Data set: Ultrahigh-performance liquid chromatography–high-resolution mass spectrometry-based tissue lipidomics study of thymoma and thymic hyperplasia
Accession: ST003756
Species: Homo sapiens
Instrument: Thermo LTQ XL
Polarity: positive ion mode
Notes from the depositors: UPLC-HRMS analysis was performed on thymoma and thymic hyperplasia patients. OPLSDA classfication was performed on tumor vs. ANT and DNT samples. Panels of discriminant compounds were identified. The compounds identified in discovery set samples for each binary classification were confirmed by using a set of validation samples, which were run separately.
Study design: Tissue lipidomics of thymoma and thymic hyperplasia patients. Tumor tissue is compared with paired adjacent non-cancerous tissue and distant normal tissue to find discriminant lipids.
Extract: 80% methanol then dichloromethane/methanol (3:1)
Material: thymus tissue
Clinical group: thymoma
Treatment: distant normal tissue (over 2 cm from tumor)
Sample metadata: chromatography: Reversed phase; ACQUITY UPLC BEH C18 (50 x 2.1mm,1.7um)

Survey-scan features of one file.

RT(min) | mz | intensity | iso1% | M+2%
12.33 | 384.337 | 1.6e4 | - | -
12.34 | 813.683 | 4.3e4 | - | -
12.34 | 848.650 | 6.7e3 | - | -
12.38 | 103.122 | 3.0e4 | - | -
12.38 | 429.395 | 2.0e4 | - | -
12.41 | 773.625 | 4.1e4 | 23 | -
12.41 | 831.693 | 2.8e4 | - | -
12.41 | 845.608 | 1.4e4 | 31 | -
12.41 | 338.328 | 7.8e3 | - | -
12.41 | 171.992 | 6.1e3 | - | -
12.43 | 818.589 | 4.0e4 | - | -
12.43 | 198.278 | 1.0e4 | - | -
12.44 | 747.606 | 8.9e3 | - | -
12.46 | 151.035 | 1.0e4 | - | -
12.46 | 116.107 | 7.7e3 | - | -
12.46 | 200.140 | 7.1e3 | - | -
12.48 | 820.596 | 6.3e3 | - | -
12.51 | 125.107 | 1.9e4 | - | -
12.53 | 802.630 | 1.3e4 | - | -
12.55 | 819.592 | 1.7e4 | - | -
12.58 | 803.633 | 8.7e3 | - | -
12.60 | 761.224 | 1.0e4 | - | -
12.60 | 139.123 | 7.3e3 | - | -
12.61 | 429.385 | 6.8e3 | - | -
12.63 | 198.283 | 9.4e3 | - | -
12.65 | 123.055 | 4.6e4 | - | -
12.65 | 825.682 | 1.2e4 | 60 | -
12.66 | 200.142 | 6.5e3 | - | -
12.68 | 115.123 | 3.1e4 | - | -
12.68 | 429.377 | 6.6e3 | - | -
12.73 | 384.335 | 1.3e4 | - | -
12.73 | 429.391 | 1.2e4 | - | -
12.73 | 866.660 | 7.0e3 | - | -
12.77 | 614.571 | 7.3e3 | - | -
12.77 | 458.438 | 7.0e3 | - | -
12.78 | 586.539 | 1.1e4 | 37 | -
12.82 | 691.605 | 8.7e3 | - | -
12.87 | 690.601 | 1.8e4 | - | -
12.87 | 429.417 | 1.5e4 | 14 | -
12.90 | 782.606 | 1.3e4 | 60 | -
12.90 | 384.335 | 1.3e4 | - | -
12.92 | 104.107 | 2.3e4 | - | -
12.94 | 332.331 | 1.1e4 | 18 | -
12.95 | 198.281 | 9.5e3 | - | -
12.95 | 338.334 | 9.2e3 | - | -
12.97 | 801.674 | 1.9e4 | - | -
12.97 | 494.528 | 1.5e4 | 39 | -
12.99 | 617.510 | 3.1e4 | 32 | 8
12.99 | 775.639 | 2.2e4 | - | -
12.99 | 798.635 | 7.4e3 | 54 | -
12.99 | 200.142 | 6.5e3 | - | -
13.01 | 633.484 | 1.9e4 | 36 | -
13.02 | 749.624 | 4.5e4 | 20 | -
13.04 | 473.394 | 6.8e3 | - | -
13.04 | 174.128 | 6.5e3 | - | -
13.04 | 776.641 | 6.0e3 | - | -
13.06 | 850.666 | 1.2e4 | 52 | -
13.06 | 275.278 | 6.3e3 | - | -
13.07 | 125.986 | 3.0e4 | - | -
13.07 | 198.282 | 1.0e4 | - | -
13.07 | 116.081 | 7.2e3 | - | -
13.09 | 824.651 | 1.7e4 | - | -
13.11 | 200.142 | 6.8e3 | - | -
13.12 | 666.603 | 7.1e4 | 31 | 8
13.14 | 659.499 | 1.0e4 | - | -
13.18 | 552.570 | 6.1e3 | 35 | -
13.19 | 774.637 | 5.4e4 | - | -
13.19 | 876.682 | 1.7e4 | 58 | -
13.19 | 643.526 | 1.3e4 | 40 | -
13.19 | 806.603 | 1.1e4 | - | -
13.19 | 429.396 | 9.0e3 | - | -
13.19 | 452.383 | 6.4e3 | - | -
13.21 | 304.300 | 2.5e4 | - | -
13.21 | 704.558 | 1.4e4 | - | -
13.21 | 825.654 | 8.5e3 | - | -
13.21 | 1134.784 | 7.8e3 | - | -
13.21 | 384.365 | 6.3e3 | - | -
13.24 | 198.280 | 9.3e3 | - | -
13.28 | 782.590 | 7.2e3 | - | -
13.28 | 200.144 | 6.8e3 | - | -
13.31 | 100.112 | 6.6e3 | - | -
13.36 | 198.284 | 9.1e3 | - | -
13.36 | 182.165 | 6.5e3 | - | -
13.38 | 623.644 | 2.5e4 | 33 | -
13.38 | 130.159 | 2.3e4 | - | -
13.38 | 730.598 | 7.1e3 | - | -
13.38 | 200.141 | 6.0e3 | - | -
13.40 | 113.107 | 4.2e4 | - | -
13.40 | 384.336 | 1.4e4 | - | -
13.40 | 384.331 | 9.3e3 | - | -
13.41 | 157.134 | 9.6e3 | - | -
13.41 | 200.137 | 6.7e3 | - | -
13.47 | 431.411 | 3.1e4 | - | -
13.47 | 1108.770 | 6.2e3 | - | -
13.48 | 111.091 | 3.5e4 | - | -
13.52 | 429.396 | 1.9e4 | - | -
13.52 | 429.418 | 1.7e4 | 23 | -
13.53 | 437.344 | 7.3e3 | - | -
13.58 | 457.436 | 2.9e4 | - | -
13.58 | 122.096 | 1.7e4 | - | -
13.58 | 114.091 | 9.6e3 | - | -
13.58 | 457.399 | 6.7e3 | 24 | -
13.65 | 429.425 | 8.2e3 | - | -
13.69 | 200.143 | 7.8e3 | - | -
13.70 | 801.656 | 7.8e3 | - | -
13.74 | 789.669 | 8.4e3 | - | -
13.74 | 640.575 | 7.9e3 | - | -
13.74 | 814.569 | 6.5e3 | - | -
13.77 | 813.593 | 1.4e4 | - | -
13.77 | 338.325 | 8.7e3 | - | -
13.80 | 422.303 | 5.4e4 | - | -
13.80 | 813.558 | 1.1e4 | - | -
13.80 | 814.637 | 9.9e3 | - | -
13.80 | 426.821 | 7.9e3 | - | -
13.82 | 813.777 | 1.2e4 | - | -
13.82 | 664.587 | 1.1e4 | 46 | -
13.82 | 428.391 | 6.2e3 | - | -
13.83 | 814.757 | 9.9e3 | - | -
13.83 | 813.513 | 8.7e3 | - | -
13.83 | 815.718 | 7.9e3 | - | -
13.83 | 832.655 | 7.1e3 | 65 | -
13.83 | 769.693 | 5.9e3 | - | -
13.85 | 897.635 | 1.0e4 | 50 | -
13.85 | 813.824 | 9.9e3 | - | -
13.85 | 813.541 | 8.6e3 | - | -
13.87 | 972.733 | 4.0e4 | - | -
13.87 | 883.645 | 2.5e4 | - | -
13.87 | 813.603 | 1.6e4 | 49 | -
13.87 | 974.739 | 7.0e3 | - | -
13.87 | 429.328 | 6.3e3 | - | -
13.88 | 853.685 | 1.1e4 | - | -
13.90 | 813.718 | 5.6e4 | 49 | 13
13.90 | 813.613 | 2.8e4 | 46 | 11
13.90 | 813.764 | 2.3e4 | - | -
13.90 | 630.618 | 2.0e4 | 39 | -
13.90 | 384.324 | 7.8e3 | - | -
13.91 | 813.748 | 1.9e4 | 56 | -
13.91 | 384.336 | 1.7e4 | - | -
13.91 | 198.281 | 1.6e4 | - | -
13.91 | 800.652 | 1.5e4 | - | -
13.91 | 787.744 | 1.2e4 | - | -
13.91 | 951.634 | 7.3e3 | - | -
13.91 | 813.499 | 6.8e3 | 103 | -
13.93 | 594.581 | 3.5e4 | 39 | 10
13.93 | 426.319 | 1.7e4 | - | -
13.93 | 813.562 | 1.3e4 | - | -
13.93 | 814.781 | 8.5e3 | - | -
13.93 | 787.555 | 7.6e3 | - | -
13.93 | 787.794 | 7.1e3 | - | -
13.95 | 757.594 | 3.7e4 | - | -
13.95 | 787.619 | 2.2e4 | - | -
13.98 | 973.736 | 2.0e4 | - | -
13.98 | 852.682 | 2.0e4 | - | -
13.98 | 198.283 | 1.8e4 | - | -
13.98 | 814.759 | 1.5e4 | - | -
13.98 | 826.666 | 1.3e4 | - | -
13.98 | 813.163 | 8.5e3 | 82 | -
13.98 | 825.621 | 8.4e3 | - | -
13.98 | 203.675 | 8.3e3 | - | -
13.98 | 385.340 | 7.2e3 | - | -
13.98 | 871.619 | 7.2e3 | 72 | -
13.98 | 649.623 | 6.0e3 | - | -
13.99 | 946.716 | 1.4e4 | - | -
13.99 | 884.649 | 1.4e4 | 36 | -
13.99 | 200.145 | 1.3e4 | - | -
13.99 | 851.638 | 1.2e4 | 63 | -
13.99 | 791.680 | 1.1e4 | - | -
13.99 | 825.659 | 8.4e3 | - | -
13.99 | 965.965 | 8.0e3 | - | -
13.99 | 800.575 | 7.2e3 | - | -
13.99 | 787.811 | 6.8e3 | - | -
13.99 | 629.604 | 6.6e3 | - | -
13.99 | 283.283 | 6.1e3 | - | -
14.01 | 835.664 | 6.6e4 | 52 | -
14.01 | 817.648 | 3.5e4 | - | -
14.01 | 203.424 | 1.5e4 | - | -
14.01 | 783.610 | 1.1e4 | - | -
14.01 | 788.747 | 8.9e3 | - | -
14.01 | 788.594 | 7.2e3 | - | -
14.02 | 787.697 | 5.2e4 | 48 | -
14.02 | 814.716 | 3.2e4 | - | -
14.02 | 813.621 | 2.5e4 | 52 | 17
14.02 | 384.356 | 1.9e4 | - | -
14.02 | 800.671 | 9.0e3 | - | -
14.02 | 429.319 | 7.8e3 | - | -
14.02 | 1051.933 | 7.7e3 | - | -
14.02 | 857.647 | 6.2e3 | - | -
14.04 | 813.648 | 6.8e4 | 52 | 14
14.04 | 813.753 | 2.6e4 | - | -
14.04 | 622.603 | 1.9e4 | - | -
14.04 | 668.594 | 1.7e4 | - | -
14.04 | 200.147 | 1.6e4 | - | -
14.04 | 812.651 | 7.5e3 | 145 | -
14.04 | 758.595 | 7.4e3 | - | -
14.04 | 1030.956 | 7.1e3 | - | -
14.04 | 819.658 | 6.7e3 | - | -
14.04 | 820.148 | 6.6e3 | - | -
14.04 | 925.616 | 6.0e3 | - | -
14.05 | 767.687 | 3.6e4 | 50 | -
14.05 | 813.579 | 1.5e4 | 52 | -
